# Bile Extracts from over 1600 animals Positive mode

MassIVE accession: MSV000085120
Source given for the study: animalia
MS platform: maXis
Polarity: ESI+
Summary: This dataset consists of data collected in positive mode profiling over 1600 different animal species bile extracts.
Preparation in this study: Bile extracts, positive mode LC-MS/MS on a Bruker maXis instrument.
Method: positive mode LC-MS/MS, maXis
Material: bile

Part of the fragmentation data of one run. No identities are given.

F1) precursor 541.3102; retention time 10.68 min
s (above 25% of base peak): 493.2885,495.3019,496.2972 | m (5-25%): 135.0030,200.9523,494.2914,495.2029,497.3073 | w (below 5%): 158.9678,204.0352,256.2634,257.2636,270.9803,284.2906,338.0658,473.3241,493.1526,497.2335

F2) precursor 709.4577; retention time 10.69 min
s (above 25% of base peak): 226.9504,678.4395,679.4326 | m (5-25%): 149.0957,158.9625,189.1338,200.9463,216.9292,299.1210,414.3734,507.3066,577.2766,679.3636,679.4664,680.4169,680.4495,707.6590,709.4476

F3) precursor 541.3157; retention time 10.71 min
s (above 25% of base peak): 200.9524,493.2904,495.3051,496.3090 | m (5-25%): 135.0058,311.2837,494.2940,497.3152 | w (below 5%): 97.0714,130.0787,132.9860,134.0198,158.9618,226.9476,256.2706,473.3171,493.1885,495.1926

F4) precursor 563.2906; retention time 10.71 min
s (above 25% of base peak): 158.9668,226.9528,495.3029 | m (5-25%): 282.2745,310.3071,493.2887,496.3085,497.2943 | w (below 5%): 163.0707,226.8734,237.9825,268.3046,282.2397,283.8643,309.3181,427.0131,560.5340,561.3906

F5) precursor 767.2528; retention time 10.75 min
s (above 25% of base peak): 226.9516,495.3058 | m (5-25%): 158.9647,226.9098,270.9788,294.9389,362.9261,430.9183,493.2925,494.3010,496.2807,496.3104,561.2776,563.2916,564.2708,629.2641,631.2797 | w (below 5%): 495.2229

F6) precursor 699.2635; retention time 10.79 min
s (above 25% of base peak): 158.9646,226.9504,495.3054 | m (5-25%): 294.9359,362.9285,493.2770,494.2841,496.3026,561.2847,563.2883,563.3297,564.2865,629.2671,631.2613 | w (below 5%): 158.9223,362.8909,497.2581,563.2104

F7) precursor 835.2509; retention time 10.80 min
s (above 25% of base peak): 226.9514 | m (5-25%): 158.9636,294.9336,298.9677,362.9168,430.9044,493.2855,495.3023,498.8994,561.2654,563.2946,629.2664,631.2867,633.2635 | w (below 5%): 497.2811,564.2603,632.2688,699.2679

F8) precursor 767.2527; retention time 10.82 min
s (above 25% of base peak): 226.9516,495.2995 | m (5-25%): 158.9660,430.9059,493.2876,496.3018,561.2343,561.2810,563.2556,563.2938,564.2485,629.2496,631.2720 | w (below 5%): 216.9264,227.9518,294.9441,362.9333,632.2872

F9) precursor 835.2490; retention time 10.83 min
s (above 25% of base peak): 226.9520 | m (5-25%): 158.9612,294.9443,362.9234,430.9195,495.3033,496.2895,561.2864,563.2817,564.2969,631.2800,632.2786 | w (below 5%): 362.8775,493.3125,629.1931,629.2296,629.2727,631.2126

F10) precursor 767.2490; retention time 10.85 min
s (above 25% of base peak): 226.9516,495.2937 | m (5-25%): 158.9654,226.8858,270.9828,294.9353,362.9220,493.2872,496.3158,561.2811,563.2895,564.2789,631.2851 | w (below 5%): 158.9367,227.9584,495.2178,631.2422,632.2934

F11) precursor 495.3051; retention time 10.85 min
s (above 25% of base peak): 158.9659,226.9501,495.3049 | m (5-25%): 158.9292,493.1926,493.2764

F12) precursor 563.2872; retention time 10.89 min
s (above 25% of base peak): 158.9659,226.9520,495.3025 | m (5-25%): 222.9783,294.9426,493.2755,495.2044,496.2585,496.2992,561.2750,561.4053,561.5254,563.2939 | w (below 5%): 119.0841,204.9915,230.0356,560.5071,561.3699

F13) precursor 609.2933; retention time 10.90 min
s (above 25% of base peak): 135.0040,200.9540,493.2841,495.3039,496.2990 | m (5-25%): 158.9675,200.9082,226.9541,270.9523,270.9783,327.2298,471.3023,473.3239,493.1997,494.2807,495.1933,561.2775,563.2871

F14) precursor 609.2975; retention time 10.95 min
s (above 25% of base peak): 135.0051,200.9513,493.2871,495.3092 | m (5-25%): 132.9894,134.9759,270.9807,327.2254,473.3167,474.3073,493.2405,494.2852,495.2006,496.3117,561.2841,563.2665,563.3027,564.3046

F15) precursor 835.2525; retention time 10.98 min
s (above 25% of base peak): 226.9525 | m (5-25%): 158.9667,226.8958,294.9343,362.9285,430.9095,493.2663,493.3041,495.3072,496.3015,563.2939,566.8941,629.2771,631.2821,632.2946 | w (below 5%): 561.2692,562.2222,562.2795

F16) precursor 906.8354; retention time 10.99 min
s (above 25% of base peak): 226.9526,362.9263,430.9173 | m (5-25%): 158.9677,226.8958,294.9297,495.3099,498.9056,563.2892,631.2713 | w (below 5%): 294.8905,496.3046,499.9111,564.3060,566.8978,631.2193,632.2790,634.9127

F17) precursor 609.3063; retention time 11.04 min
s (above 25% of base peak): 135.0049,200.9509,493.2933,495.3066,496.3111 | m (5-25%): 158.9651,270.9737,473.3165,494.2971,497.3127,563.2783,564.2936,607.5507 | w (below 5%): 132.9728,160.0486,268.9313,268.9604,336.9384

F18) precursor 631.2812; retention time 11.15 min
s (above 25% of base peak): 158.9655,226.9520,495.3069 | m (5-25%): 294.9418,362.9270,493.2422,493.2792,494.2885,496.3126,497.3127,563.2543,563.2920 | w (below 5%): 216.9082,226.8676,496.2045,564.2668,564.2975,629.5576

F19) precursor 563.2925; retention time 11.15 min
s (above 25% of base peak): 158.9681,226.9506,495.3013 | m (5-25%): 226.8927,493.2878,494.2875,496.3094,497.2934,560.5143 | w (below 5%): 142.9390,250.2439,361.0483,493.2104,496.2320,496.2739,561.3572

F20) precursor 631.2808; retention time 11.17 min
s (above 25% of base peak): 158.9661,226.9524,495.3033 | m (5-25%): 135.0038,362.9267,493.1863,493.2892,494.3020,495.2312,496.3094,561.2699,563.2776 | w (below 5%): 226.9039,294.9346,359.1801,429.0086,495.1886,562.2791

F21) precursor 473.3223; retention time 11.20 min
s (above 25% of base peak): 471.3065,473.3231 | m (5-25%): 132.9874,134.0218,135.0055,158.9706,198.9996,200.9598 | w (below 5%): 172.0387,179.1531,209.1178,302.1357

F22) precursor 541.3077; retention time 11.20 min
s (above 25% of base peak): 493.2937,495.3034,496.3091 | m (5-25%): 135.0047,200.9550,256.2573,494.2875,497.3172 | w (below 5%): 134.9610,200.9243,269.9945,270.9715,283.2402,284.2487,284.2926,312.2877,336.9894,474.3135

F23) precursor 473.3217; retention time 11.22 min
s (above 25% of base peak): 135.0048,473.3173 | m (5-25%): 129.9927,134.0208,135.0322,204.0529,204.9790,205.0655,471.2738,471.3184

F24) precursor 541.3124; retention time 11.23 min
s (above 25% of base peak): 135.0036,493.2861,495.3071 | m (5-25%): 134.0232,200.9570,494.2998,495.1942,496.3041,497.3263 | w (below 5%): 133.9799,204.0615,226.9468,256.2557,257.2131,268.9886,270.9830,311.2901,497.2792

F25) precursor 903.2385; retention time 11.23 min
s (above 25% of base peak): 226.9505,362.9221,430.9167,631.2904 | m (5-25%): 158.9596,270.9869,294.9401,495.3069,496.3073,498.9042,563.2892,566.8684,629.2780,631.2325,632.2906,699.2072,699.2760,767.2666

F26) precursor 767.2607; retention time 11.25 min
s (above 25% of base peak): 226.9519,495.3102 | m (5-25%): 158.9679,294.9290,362.9236,430.9101,493.2927,496.3111,561.2775,563.2764,564.2941,629.2763,631.2803 | w (below 5%): 227.9536,494.2864,497.3001,630.2397,632.2946

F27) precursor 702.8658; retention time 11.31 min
s (above 25% of base peak): 226.9505 | m (5-25%): 158.9641,294.9423,362.9267,495.3026,496.3060 | w (below 5%): 200.9433,227.9578,228.9597,363.9068,563.2933

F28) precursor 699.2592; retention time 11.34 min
s (above 25% of base peak): 158.9650,226.9501,495.3029 | m (5-25%): 294.9376,362.9115,430.9088,493.2844,494.2664,495.2186,496.3006,561.2700,563.2911,564.2875,631.2737 | w (below 5%): 134.9997,226.8608,497.3001,562.2763

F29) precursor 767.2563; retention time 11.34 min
s (above 25% of base peak): 226.9497,495.3011 | m (5-25%): 158.9648,294.9346,493.2835,496.3050,561.2708,563.2856,631.2696 | w (below 5%): 362.8813,362.9211,430.8775,430.9066,494.2675,498.8967,564.2975,565.2924,632.3375

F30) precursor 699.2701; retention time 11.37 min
s (above 25% of base peak): 226.9507,495.3036 | m (5-25%): 158.9626,362.9239,493.2905,495.2304,496.3001,497.3074,561.2745,563.2606,631.2393,631.2805 | w (below 5%): 294.9385,430.9082,494.3082,565.3039,632.2883,697.5964

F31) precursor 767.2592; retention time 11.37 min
s (above 25% of base peak): 226.9514 | m (5-25%): 158.9647,294.9381,362.9225,430.9119,493.2805,495.3048,496.3012,561.2604,563.2901,631.2749,632.2886 | w (below 5%): 494.3014,495.2274,563.2416,564.2914,629.2496,632.2556

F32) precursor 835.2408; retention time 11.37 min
s (above 25% of base peak): 226.9516,362.9213 | m (5-25%): 158.9651,226.8845,227.9530,294.9380,430.9142,493.2800,495.3067,496.2673,496.2991,498.9042,561.2629,563.2850,564.2927,631.2854,632.2363,632.2684

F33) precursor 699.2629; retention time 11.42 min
s (above 25% of base peak): 158.9673,226.9508,495.3088 | m (5-25%): 226.8985,294.9388,362.9224,430.9003,493.2888,496.3130,561.2498,561.3096,563.2867,631.2382,631.2825 | w (below 5%): 294.9083,494.2813,495.1926,629.2701

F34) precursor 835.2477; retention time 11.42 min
s (above 25% of base peak): 226.9527,362.9236 | m (5-25%): 158.9642,162.0581,227.9532,294.9375,430.9172,495.2911,498.9179,561.2687,563.2364,563.3101,631.2818,632.2902 | w (below 5%): 270.9654,629.2180,629.2580,629.2896

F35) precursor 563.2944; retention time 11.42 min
s (above 25% of base peak): 158.9668,226.9500,495.3054 | m (5-25%): 362.9169,493.2897,495.2592,496.3200 | w (below 5%): 268.9472,494.2673,496.2844,497.2787,561.2889,561.3402,561.4481

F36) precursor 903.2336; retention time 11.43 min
s (above 25% of base peak): 226.9512,362.9261 | m (5-25%): 158.9581,270.9659,294.8914,294.9398,362.8287,430.9149,493.2900,495.3073,496.3081,498.8840,561.2542,563.2997,629.2637,631.2114,631.2844,632.2924

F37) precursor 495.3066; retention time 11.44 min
s (above 25% of base peak): 158.9653,226.9530,495.3058 | m (5-25%): 156.9918,493.2916 | w (below 5%): 224.9448,226.8941,359.2224

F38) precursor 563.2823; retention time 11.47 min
s (above 25% of base peak): 158.9668,226.9504,495.3113 | m (5-25%): 142.9420,226.9007,245.0800,289.9041,294.9358,359.1254,493.2443,493.2776,494.2813,494.3080,496.3105 | w (below 5%): 106.9618,561.2655

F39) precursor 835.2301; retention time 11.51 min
s (above 25% of base peak): 226.9512 | m (5-25%): 158.9678,294.9413,362.9258,430.9175,493.2922,495.2980,563.2667,631.2723,632.2726 | w (below 5%): 226.9034,270.9763,292.9472,494.2943,496.3044,498.8857,561.2795,564.3104

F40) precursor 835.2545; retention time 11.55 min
s (above 25% of base peak): 226.9529 | m (5-25%): 158.9471,158.9688,294.9371,362.9252,430.9117,495.2464,495.3043,561.2794,563.2563,563.3112,564.2635,631.2672,632.2858 | w (below 5%): 430.8704,496.2825,629.2588,630.2663

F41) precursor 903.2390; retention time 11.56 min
s (above 25% of base peak): 226.9531,362.9261 | m (5-25%): 158.9682,294.9244,430.9102,495.2985,563.2629,563.2933,631.2809,632.2917 | w (below 5%): 270.9778,354.8560,496.3135,564.2872,629.2675,632.2487,633.2928,700.2687

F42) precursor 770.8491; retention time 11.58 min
s (above 25% of base peak): 158.9680,226.9514 | m (5-25%): 294.9376,362.9255,430.9139,495.3029 | w (below 5%): 227.9507,228.9551,362.8700,363.9347,496.3125,563.3020,631.2527

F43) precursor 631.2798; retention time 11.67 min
s (above 25% of base peak): 158.9655,226.9522,493.2910,495.3003,496.3014 | m (5-25%): 294.9387,495.2285,496.2419,561.2762,563.2899 | w (below 5%): 121.0091,273.0237,321.0302,362.9124,495.1588,511.2863,563.1116,563.2116

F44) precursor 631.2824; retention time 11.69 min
s (above 25% of base peak): 158.9683,226.9500,495.3025 | m (5-25%): 493.2577,493.2970,496.3120,563.2862 | w (below 5%): 156.9886,176.0696,239.1096,294.9286,294.9503,495.2081,496.2648,497.3187,561.2796,564.2814,629.5674

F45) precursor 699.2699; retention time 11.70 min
s (above 25% of base peak): 158.9646,226.9510,495.3031 | m (5-25%): 362.9300,493.2743,494.2964,563.2961,631.2841 | w (below 5%): 294.9270,495.2357,496.2984,497.3252,561.2556,563.2563,564.2925,629.2714,631.2189,632.2803

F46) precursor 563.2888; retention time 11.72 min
s (above 25% of base peak): 158.9661,226.9521,495.3020 | m (5-25%): 156.9756,226.9171,493.2529,493.2956,494.2784,496.2770,560.5261,561.4027 | w (below 5%): 135.0023,162.0441,226.8810,427.3098,495.1841,497.3185,560.4828

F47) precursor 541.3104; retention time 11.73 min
s (above 25% of base peak): 493.2881,495.3014,496.3099 | m (5-25%): 135.0056,200.9547,256.2520,270.9808,494.2929,495.1429,497.2986 | w (below 5%): 132.9848,136.0630,202.9874,268.9683,283.2474,311.2806,405.2610,481.2671

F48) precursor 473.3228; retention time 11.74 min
s (above 25% of base peak): 473.3192 | m (5-25%): 135.0041,158.9696,202.9972,226.9495,270.9850,471.3088 | w (below 5%): 254.9834

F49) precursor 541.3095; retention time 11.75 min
s (above 25% of base peak): 493.2919,495.3038,496.2985 | m (5-25%): 134.0232,135.0023,200.9507,270.9668,283.2686,494.2897,495.1794,495.2116,497.3116 | w (below 5%): 184.9774,205.0000,493.0865,493.1368,496.2158,513.3099

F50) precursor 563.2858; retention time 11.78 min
s (above 25% of base peak): 158.9648,226.9502,495.3001 | m (5-25%): 226.9147,294.9363,310.3067,561.3966 | w (below 5%): 156.9894,158.0122,222.9219,282.2744,493.2701,494.2921,495.1132,495.2355,496.3145,497.2948,560.4911

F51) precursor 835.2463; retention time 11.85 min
s (above 25% of base peak): 226.9522 | m (5-25%): 158.9660,294.9350,362.9248,430.9147,495.3072,496.3130,564.2715,631.2772,632.2651 | w (below 5%): 227.9595,228.9605,493.3128,495.2461,563.1710,563.2778,630.2812,631.2259

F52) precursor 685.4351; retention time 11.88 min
s (above 25% of base peak): 685.4363 | m (5-25%): 104.9879,122.9865,176.0266,200.9427,213.9904,226.9567,258.0109,281.0022,294.9089,480.9594,547.2700,615.5733

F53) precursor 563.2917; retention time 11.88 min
s (above 25% of base peak): 158.9671,226.9514,495.3065 | m (5-25%): 158.9385,294.9070,362.9270,493.2912,494.2881,496.3129 | w (below 5%): 177.0155,208.9588,405.0397,560.4158,560.5297,561.4070

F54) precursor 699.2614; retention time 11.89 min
s (above 25% of base peak): 158.9646,226.9522,495.3001 | m (5-25%): 294.9304,362.9206,493.2917,496.3051,563.2816,564.3048 | w (below 5%): 162.0500,190.9496,226.8830,270.9891,430.8995,561.2728,629.2424,631.2814,632.2611

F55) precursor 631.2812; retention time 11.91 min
s (above 25% of base peak): 158.9659,226.9517,495.3057 | m (5-25%): 226.8866,362.9364,493.2888,494.3032,495.2386,496.3031,561.2676,563.2664 | w (below 5%): 135.0062,222.9786,495.1601,496.2094,497.2434,497.3021,629.5604

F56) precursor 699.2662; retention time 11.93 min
s (above 25% of base peak): 158.9648,226.9517,495.3083 | m (5-25%): 362.9160,493.2600,493.2888,496.3079,563.2780,631.2742,632.2584 | w (below 5%): 134.9955,221.0425,226.8976,430.9349,496.2759,561.2761,565.2748,630.2776

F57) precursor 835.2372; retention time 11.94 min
s (above 25% of base peak): 226.9517,362.9261 | m (5-25%): 158.9662,294.9334,430.9174,493.2895,495.2971,496.3134,561.2711,563.2584,564.3038,565.3018,631.2888,632.2930,699.2599 | w (below 5%): 226.9036,227.9656,632.2419

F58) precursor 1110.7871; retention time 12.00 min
s (above 25% of base peak): 226.9532,294.9336,362.9214,430.9101,498.9018 | m (5-25%): 158.9678,227.9574,270.9893,420.8791,430.8553,495.2853,566.8407,566.8945,631.2639,634.8074,634.8864,702.8794,770.8514

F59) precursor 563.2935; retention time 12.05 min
s (above 25% of base peak): 158.9643,226.9519,495.3007 | m (5-25%): 294.9288,443.3077,493.2946,496.3011,560.4895 | w (below 5%): 142.9390,221.9197,295.0946,493.1595,497.2761,560.5285,561.3430,561.3904

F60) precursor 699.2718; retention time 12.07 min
s (above 25% of base peak): 158.9652,226.9513 | m (5-25%): 294.9394,362.9297,495.3075 | w (below 5%): 220.9648,226.8918,227.9545,430.9057,493.2606,493.3051,495.2017,496.2642,496.3111,497.2945,561.2941,563.2474,563.2839
